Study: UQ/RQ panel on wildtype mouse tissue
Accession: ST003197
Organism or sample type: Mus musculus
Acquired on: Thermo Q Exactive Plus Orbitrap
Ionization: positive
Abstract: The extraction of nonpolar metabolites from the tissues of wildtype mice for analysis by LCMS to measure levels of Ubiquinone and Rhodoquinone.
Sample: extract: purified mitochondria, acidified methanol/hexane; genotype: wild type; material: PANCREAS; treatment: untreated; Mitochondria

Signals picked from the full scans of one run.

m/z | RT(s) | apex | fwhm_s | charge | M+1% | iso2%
819.613 | 244 | 3.3e4 | 16 | - | - | -
649.495 | 244 | 2.6e4 | 4 | - | - | -
615.471 | 244 | 3.3e4 | 7 | - | - | -
694.526 | 244 | 3.2e4 | 5 | - | - | -
635.464 | 245 | 7.6e4 | 7 | 1 | 34 | -
715.525 | 246 | 4.0e4 | 7 | - | - | -
659.506 | 246 | 3.8e4 | 7 | - | - | -
670.522 | 246 | 3.3e4 | 5 | - | - | -
630.627 | 246 | 3.2e4 | 3 | - | - | -
632.636 | 246 | 3.0e4 | 9 | - | - | -
611.177 | 246 | 2.5e4 | 2 | - | - | -
686.215 | 246 | 2.1e4 | 4 | - | - | -
662.394 | 246 | 2.1e4 | 11 | - | - | -
665.464 | 246 | 7.7e4 | 10 | - | - | -
645.487 | 246 | 5.1e4 | 6 | - | - | -
848.645 | 246 | 3.8e4 | 13 | - | - | -
839.637 | 246 | 3.6e4 | 7 | - | - | -
646.468 | 246 | 3.1e4 | 10 | - | - | -
818.470 | 246 | 2.9e4 | 5 | - | - | -
890.656 | 246 | 2.6e4 | 6 | - | - | -
600.471 | 247 | 8.5e4 | 23 | - | - | -
878.500 | 247 | 7.3e4 | 12 | - | - | -
751.571 | 247 | 7.0e4 | 12 | - | - | -
660.492 | 247 | 5.4e4 | 13 | - | - | -
862.658 | 247 | 3.5e4 | 12 | - | - | -
625.390 | 247 | 3.5e4 | 7 | - | - | -
896.696 | 247 | 2.9e4 | 6 | 1 | 78 | -
833.441 | 247 | 2.6e4 | 4 | - | - | -
864.523 | 247 | 2.4e4 | 6 | - | - | -
894.695 | 247 | 2.1e4 | 8 | - | - | -
610.621 | 248 | 8.1e4 | 9 | 1 | 45 | -
616.465 | 248 | 6.5e4 | 31 | - | - | -
601.463 | 248 | 5.5e4 | 7 | - | - | -
907.558 | 248 | 5.2e4 | 6 | - | - | -
615.484 | 248 | 4.5e4 | 6 | - | - | -
775.588 | 248 | 4.1e4 | 16 | - | - | -
879.487 | 248 | 3.6e4 | 9 | - | - | -
613.508 | 248 | 3.3e4 | 20 | - | - | -
630.460 | 248 | 3.0e4 | 6 | - | - | -
737.560 | 248 | 2.7e4 | 4 | - | - | -
